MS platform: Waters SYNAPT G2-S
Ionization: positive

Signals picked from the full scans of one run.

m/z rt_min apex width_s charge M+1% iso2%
90.969 5.00 1.2e2 11 - - -
157.998 5.02 1.6e2 7 - - -
141.929 5.02 1.4e2 14 - - -
115.000 5.02 9.9e1 7 - - -
317.055 5.02 8.1e1 6 - - -
131.945 5.05 2.9e2 6 - - -
122.054 5.05 2.1e2 9 - - -
184.881 5.05 1.8e2 3 - - -
135.984 5.05 1.7e2 5 - - -
178.118 5.06 1.6e2 8 - - -
241.882 5.06 1.2e2 7 - - -
86.010 5.06 1.1e2 8 - - -
158.082 5.07 1.5e2 12 - - -
138.958 5.07 1.4e2 5 - - -
89.933 5.07 1.0e2 8 - - -
246.860 5.08 1.3e2 9 - - -
367.269 5.08 1.2e2 4 - - -
112.949 5.08 3.9e2 3 - - -
429.250 5.08 2.4e2 3 - - -
102.006 5.09 3.3e2 3 - - -
184.987 5.09 3.0e2 10 - - -
125.101 5.09 2.0e2 18 - - -
143.952 5.09 1.7e2 8 - - -
172.128 5.09 1.6e2 8 - - -
99.962 5.09 1.3e2 2 - - -
218.924 5.10 9.8e1 4 - - -
114.958 5.11 2.3e2 6 - - -
138.965 5.11 1.8e2 4 - - -
181.106 5.11 1.7e2 3 - - -
109.962 5.11 1.7e2 4 - - -
149.055 5.11 9.5e1 5 - - -
183.108 5.12 4.6e2 3 - - -
277.124 5.12 1.7e2 3 - - -
261.128 5.12 1.6e2 12 - - -
279.867 5.12 1.1e2 4 - - -
368.274 5.12 8.7e1 5 - - -
166.953 5.13 2.3e2 14 - - -
115.959 5.13 2.0e2 5 - - -
302.080 5.14 1.6e2 6 - - -
110.002 5.14 1.3e2 6 - - -
214.915 5.15 3.9e2 6 - - -
209.978 5.15 1.6e2 5 - - -
97.954 5.15 1.5e2 12 - - -
125.980 5.15 3.0e2 15 - - -
136.925 5.15 2.2e2 5 - - -
141.977 5.15 2.1e2 4 - - -
214.139 5.15 1.3e2 6 - - -
131.996 5.15 1.0e2 4 - - -
218.135 5.16 2.7e2 4 - - -
302.194 5.16 2.3e2 4 - - -
156.955 5.16 2.3e2 3 - - -
89.932 5.16 1.4e2 5 - - -
126.982 5.16 1.4e2 12 - - -
192.142 5.16 1.2e2 13 - - -
485.370 5.17 4.7e2 4 - - -
192.156 5.17 3.3e2 4 - - -
233.075 5.17 1.4e2 3 - - -
293.108 5.18 1.9e2 6 - - -
199.178 5.18 1.4e2 6 - - -
170.924 5.18 1.2e2 7 - - -
140.954 5.18 1.0e2 5 - - -
284.294 5.19 3.1e2 16 - - -
177.942 5.19 1.8e2 6 - - -
218.924 5.19 1.6e2 5 - - -
163.035 5.19 1.4e2 5 - - -
207.981 5.19 1.2e2 7 - - -
95.967 5.20 1.2e2 3 - - -
177.123 5.20 1.0e2 7 - - -
171.144 5.21 4.3e2 3 - - -
182.957 5.21 3.9e2 8 - - -
230.888 5.21 3.2e2 20 - - -
173.046 5.21 2.7e2 5 - - -
145.030 5.21 2.0e2 9 - - -
184.988 5.21 1.4e2 7 - - -
193.157 5.21 1.3e2 8 - - -
139.983 5.22 4.1e2 9 - - -
100.949 5.22 3.1e2 5 - - -
136.106 5.22 1.5e2 11 - - -
154.978 5.22 1.4e2 14 - - -
284.237 5.23 3.4e2 6 - - -
279.862 5.23 2.3e2 5 - - -
92.960 5.23 1.7e2 19 - - -
288.923 5.23 1.6e2 5 - - -
174.143 5.23 1.0e2 7 - - -
192.936 5.26 1.8e2 7 - - -
144.976 5.26 1.6e2 22 - - -
117.928 5.26 1.4e2 7 - - -
174.122 5.26 1.3e2 6 - - -
98.961 5.26 1.3e2 7 - - -
183.094 5.26 6.8e1 6 - - -
233.076 5.27 1.8e2 5 - - -
138.957 5.27 1.2e2 5 - - -
268.909 5.28 3.5e2 9 - - -
301.078 5.28 3.0e2 9 - - -
187.122 5.28 2.0e2 9 - - -
111.085 5.28 1.7e2 14 - - -
140.961 5.28 1.7e2 8 - - -
131.945 5.28 1.5e2 16 - - -
170.972 5.29 3.4e2 18 - - -
197.126 5.29 2.3e2 9 - - -
184.881 5.29 1.9e2 3 - - -
368.272 5.29 1.5e2 4 - - -
281.099 5.29 1.2e2 4 - - -
125.980 5.29 2.6e2 3 - - -
89.933 5.29 2.4e2 5 - - -
172.972 5.29 2.3e2 12 - - -
122.054 5.29 2.2e2 10 - - -
105.026 5.29 2.0e2 4 - - -
189.017 5.29 1.4e2 14 - - -
115.959 5.29 1.2e2 2 - - -
100.950 5.30 4.0e2 3 - - -
192.943 5.30 2.6e2 2 - - -
220.054 5.30 1.5e2 8 - - -
90.970 5.30 1.3e2 5 - - -
158.957 5.30 9.2e1 3 - - -
183.109 5.31 3.4e2 3 - - -
208.941 5.31 2.1e2 4 - - -
181.105 5.31 2.0e2 5 - - -
219.895 5.31 1.9e2 5 - - -
138.981 5.31 1.5e2 7 - - -
140.062 5.31 1.4e2 16 - - -
229.138 5.32 3.9e2 3 - - -
429.247 5.32 1.6e2 5 - - -
207.981 5.32 1.4e2 5 - - -
135.074 5.33 2.4e2 4 - - -
173.075 5.34 3.4e2 8 - - -
413.274 5.34 2.6e2 4 - - -
114.964 5.34 2.3e2 11 - - -
130.001 5.35 2.6e2 6 - - -
192.944 5.35 2.3e2 3 - - -
192.145 5.35 2.2e2 3 - - -
275.888 5.35 1.4e2 7 - - -
281.104 5.35 1.3e2 5 - - -
100.925 5.35 1.3e2 6 - - -
143.954 5.35 1.1e2 7 - - -
241.033 5.35 9.3e1 6 - - -
149.030 5.36 2.5e2 3 - - -
187.090 5.36 2.4e2 7 - - -
141.929 5.36 1.3e2 10 - - -
195.118 5.37 1.6e2 7 - - -
204.113 5.37 1.4e2 7 - - -
130.963 5.37 1.7e2 4 - - -
172.129 5.37 1.5e2 12 - - -
193.927 5.37 1.3e2 8 - - -
157.998 5.38 1.6e2 10 - - -
174.123 5.38 1.0e2 6 - - -
199.091 5.38 7.7e1 5 - - -
210.104 5.39 2.4e2 4 - - -
156.956 5.39 2.1e2 5 - - -
118.080 5.39 2.0e2 13 - - -
192.934 5.39 1.6e2 3 - - -
182.128 5.39 1.3e2 11 - - -
239.148 5.40 3.8e2 3 - - -
218.104 5.40 1.7e2 3 - - -
135.985 5.40 1.5e2 12 - - -
158.082 5.40 1.3e2 10 - - -
246.861 5.40 1.2e2 4 - - -
161.007 5.41 3.1e2 10 - - -
187.088 5.42 3.1e2 9 - - -
284.209 5.42 1.8e2 6 - - -
246.864 5.42 1.5e2 10 - - -
485.370 5.42 1.2e2 5 - - -
284.236 5.43 2.4e2 5 - - -
179.059 5.43 1.3e2 11 - - -
218.923 5.43 1.3e2 6 - - -
172.974 5.43 7.4e1 6 - - -
100.950 5.46 3.7e2 6 - - -
122.054 5.46 2.3e2 4 - - -
133.080 5.46 2.1e2 12 - - -
124.949 5.46 2.0e2 6 - - -
229.139 5.46 2.0e2 12 - - -
140.996 5.46 1.8e2 11 - - -
140.959 5.46 1.2e2 7 - - -
156.036 5.47 4.4e2 11 - - -
184.880 5.47 1.7e2 7 - - -
177.124 5.48 1.4e2 10 - - -
97.985 5.48 1.0e2 6 - - -
90.969 5.48 9.5e1 6 - - -
194.950 5.48 8.8e1 7 - - -
239.146 5.49 4.2e2 9 - - -
142.960 5.49 2.9e2 8 - - -
214.138 5.49 2.9e2 15 - - -
284.295 5.50 3.1e2 8 - - -
136.105 5.50 2.2e2 9 - - -
126.981 5.50 2.1e2 4 - - -
177.944 5.50 1.2e2 4 - - -
313.907 5.50 1.1e2 8 - - -
232.889 5.50 8.8e1 7 - - -
181.929 5.51 2.4e2 3 - - -
199.177 5.51 1.8e2 11 - - -
125.101 5.51 1.1e2 6 - - -
109.963 5.51 1.1e2 21 - - -
302.080 5.51 1.0e2 3 - - -
141.978 5.53 2.8e2 3 - - -
136.925 5.53 2.2e2 10 - - -
145.030 5.53 2.0e2 8 - - -
161.091 5.53 1.9e2 11 - - -
138.983 5.53 9.1e1 11 - - -
122.054 5.53 8.1e1 3 - - -
321.153 5.54 2.1e2 7 - - -
167.912 5.54 1.4e2 6 - - -
158.077 5.54 8.2e1 5 - - -
183.110 5.54 4.0e2 13 - - -
94.958 5.54 2.9e2 6 - - -
214.916 5.54 2.5e2 3 - - -
131.923 5.54 2.2e2 7 - - -
170.092 5.54 1.8e2 4 - - -
296.905 5.54 1.2e2 7 - - -
92.960 5.55 1.9e2 6 - - -
130.002 5.55 1.7e2 13 - - -
111.963 5.55 1.2e2 4 - - -
197.125 5.56 2.1e2 9 - - -
141.929 5.56 1.6e2 4 - - -
112.965 5.56 1.1e2 5 - - -
309.938 5.56 9.6e1 6 - - -
125.980 5.57 2.6e2 9 - - -
110.003 5.57 1.5e2 7 - - -
152.975 5.57 1.1e2 6 - - -
239.086 5.59 6.9e1 5 - - -
156.039 5.60 3.3e2 4 - - -
114.959 5.60 3.1e2 4 - - -
166.954 5.60 2.3e2 6 - - -
140.063 5.60 2.2e2 3 - - -
181.081 5.60 7.3e1 3 - - -
209.925 5.61 2.6e2 12 - - -
429.249 5.61 2.4e2 5 - - -
192.140 5.61 2.1e2 4 - - -
204.113 5.61 1.4e2 6 - - -
384.270 5.61 1.3e2 4 - - -
154.969 5.61 1.2e2 3 - - -
140.987 5.61 1.1e2 7 - - -
139.985 5.62 2.5e2 6 - - -
225.108 5.62 2.0e2 8 - - -
168.950 5.62 1.2e2 7 - - -
173.073 5.62 3.7e2 21 - - -
182.957 5.62 3.3e2 18 - - -
197.123 5.62 2.3e2 3 - - -
194.111 5.62 2.1e2 7 - - -
281.098 5.62 1.9e2 7 - - -
138.967 5.62 1.2e2 10 - - -
155.149 5.62 1.1e2 10 - - -
159.112 5.62 1.0e2 5 - - -
171.143 5.63 3.0e2 10 - - -
143.952 5.63 1.4e2 9 - - -
134.937 5.63 1.2e2 6 - - -
246.859 5.63 1.1e2 6 - - -
195.909 5.64 3.9e2 5 - - -
122.054 5.64 1.9e2 9 - - -
99.962 5.64 1.7e2 6 - - -
179.062 5.64 1.3e2 9 - - -
149.017 5.68 3.3e2 7 - - -
241.881 5.68 2.0e2 8 - - -
103.949 5.68 1.8e2 15 - - -
172.972 5.68 1.4e2 8 - - -
170.111 5.68 1.4e2 10 - - -
391.288 5.68 1.4e2 9 - - -
116.023 5.68 1.3e2 6 - - -
279.864 5.68 3.0e2 11 - - -
144.986 5.68 1.4e2 17 - - -
215.088 5.68 1.3e2 6 - - -
187.122 5.68 1.3e2 13 - - -
124.081 5.68 1.1e2 7 - - -
194.114 5.70 4.5e2 14 - - -
219.052 5.70 3.8e2 7 - - -
114.964 5.70 1.4e2 6 - - -
130.058 5.70 1.1e2 6 - - -
133.095 5.70 7.0e1 7 - - -
275.048 5.71 3.5e2 7 - - -
183.108 5.71 3.4e2 10 - - -
151.917 5.71 3.2e2 3 - - -
192.946 5.71 2.1e2 9 - - -
309.185 5.71 9.1e1 5 - - -
171.145 5.72 2.8e2 6 - - -
112.963 5.72 2.4e2 12 - - -
97.953 5.72 1.3e2 4 - - -
113.934 5.72 8.1e1 4 - - -
191.933 5.73 1.9e2 8 - - -
118.080 5.73 1.6e2 5 - - -
98.965 5.73 1.6e2 11 - - -
208.940 5.73 1.4e2 8 - - -
245.098 5.73 1.2e2 8 - - -
111.085 5.73 1.1e2 6 - - -
111.962 5.74 2.5e2 3 - - -
222.126 5.74 1.2e2 4 - - -
222.956 5.74 1.2e2 7 - - -
161.091 5.76 2.5e2 5 - - -
192.936 5.76 1.9e2 4 - - -
144.977 5.76 1.4e2 5 - - -
173.043 5.76 7.4e1 7 - - -
144.075 5.76 3.9e2 10 - - -
307.860 5.76 1.1e2 5 - - -
284.297 5.77 3.2e2 6 - - -
136.924 5.77 2.2e2 6 - - -
114.965 5.77 2.1e2 7 - - -
192.158 5.77 1.7e2 4 - - -
88.946 5.78 1.2e2 5 - - -
201.882 5.80 2.0e2 7 - - -
154.976 5.80 1.7e2 4 - - -
115.958 5.80 1.6e2 17 - - -
105.027 5.80 1.5e2 4 - - -
384.270 5.80 1.4e2 7 - - -
231.116 5.81 3.7e2 10 - - -
230.887 5.81 3.3e2 16 - - -
367.269 5.81 2.0e2 4 - - -
100.925 5.81 1.4e2 13 - - -
177.123 5.81 1.8e2 11 - - -
184.990 5.81 1.4e2 13 - - -
140.955 5.81 1.4e2 11 - - -
135.073 5.82 2.0e2 11 - - -
140.062 5.82 1.9e2 7 - - -
138.966 5.82 1.2e2 8 - - -
201.106 5.83 2.8e2 6 - - -
429.247 5.83 1.6e2 18 - - -
219.893 5.83 1.4e2 4 - - -
186.996 5.83 6.3e1 5 - - -
170.976 5.84 2.5e2 5 - - -
215.085 5.84 2.0e2 11 - - -
383.262 5.84 1.7e2 5 - - -
229.103 5.84 1.7e2 7 - - -
182.130 5.84 1.2e2 8 - - -
328.235 5.85 3.1e2 5 - - -
133.080 5.85 1.6e2 9 - - -
218.139 5.85 1.5e2 6 - - -
174.122 5.85 1.5e2 8 - - -
225.109 5.85 1.5e2 4 - - -
163.107 5.85 1.4e2 5 - - -
172.090 5.85 1.1e2 4 - - -
321.131 5.86 2.4e2 6 - - -
99.962 5.86 2.2e2 5 - - -
261.135 5.86 1.7e2 5 - - -
154.980 5.86 1.2e2 7 - - -
302.079 5.86 1.1e2 10 - - -
158.091 5.89 4.2e2 10 - - -
128.075 5.89 8.1e1 5 - - -
171.144 5.90 4.7e2 12 - - -
131.924 5.90 2.0e2 17 - - -
181.927 5.91 3.0e2 6 - - -
161.007 5.91 2.8e2 7 - - -
413.276 5.91 2.6e2 14 - - -
215.123 5.91 2.5e2 8 - - -
135.984 5.91 1.2e2 5 - - -
209.926 5.92 2.8e2 6 - - -
192.141 5.92 1.7e2 5 - - -
163.034 5.92 1.3e2 6 - - -
116.970 5.93 2.8e2 12 - - -
317.049 5.93 2.6e2 6 - - -
293.111 5.93 2.3e2 3 - - -
201.107 5.93 1.5e2 3 - - -
158.957 5.93 1.4e2 5 - - -
141.977 5.94 4.6e2 3 - - -
114.085 5.94 3.5e2 16 - - -
127.973 5.94 2.5e2 9 - - -
585.396 5.94 1.1e2 3 - - -
172.972 5.95 2.7e2 9 - - -
145.030 5.95 1.9e2 3 - - -
161.091 5.95 1.9e2 3 - - -
97.983 5.95 1.2e2 4 - - -
193.157 5.95 1.1e2 6 - - -
101.958 5.95 1.0e2 4 - - -
209.076 5.95 8.9e1 3 - - -
88.973 5.95 6.6e1 7 - - -
157.998 5.95 2.2e2 3 - - -
209.922 5.95 2.1e2 7 - - -
109.963 5.96 1.3e2 14 - - -
135.986 5.97 1.2e2 12 - - -
130.059 5.98 1.5e2 2 - - -
199.177 5.99 2.1e2 8 - - -
138.983 5.99 1.8e2 11 - - -
114.958 5.99 1.4e2 7 - - -
122.090 5.99 1.2e2 3 - - -
131.944 6.00 1.6e2 9 - - -
383.262 6.00 1.1e2 5 - - -
170.973 6.01 2.8e2 4 - - -
89.933 6.01 1.9e2 5 - - -
174.143 6.01 1.9e2 4 - - -
187.122 6.01 1.4e2 11 - - -
222.955 6.01 1.2e2 14 - - -
209.975 6.01 1.2e2 6 - - -
114.966 6.02 2.3e2 6 - - -
173.044 6.02 1.4e2 10 - - -
124.081 6.02 1.4e2 11 - - -
98.964 6.02 1.3e2 12 - - -
233.072 6.02 9.1e1 8 - - -
115.001 6.02 8.9e1 8 - - -
209.979 6.03 1.1e2 9 - - -
213.884 6.03 6.9e1 7 - - -
140.990 6.03 2.1e2 8 - - -
105.027 6.03 1.6e2 6 - - -
126.980 6.03 1.2e2 10 - - -
99.962 6.03 1.2e2 6 - - -
140.954 6.03 1.2e2 9 - - -
155.150 6.03 9.0e1 8 - - -
179.102 6.04 2.2e2 10 - - -
161.091 6.04 2.1e2 9 - - -
181.103 6.04 1.5e2 6 - - -
184.881 6.04 1.4e2 9 - - -
150.121 6.04 9.3e1 7 - - -
109.963 6.04 7.8e1 6 - - -
293.108 6.05 2.7e2 8 - - -
229.101 6.05 2.2e2 12 - - -
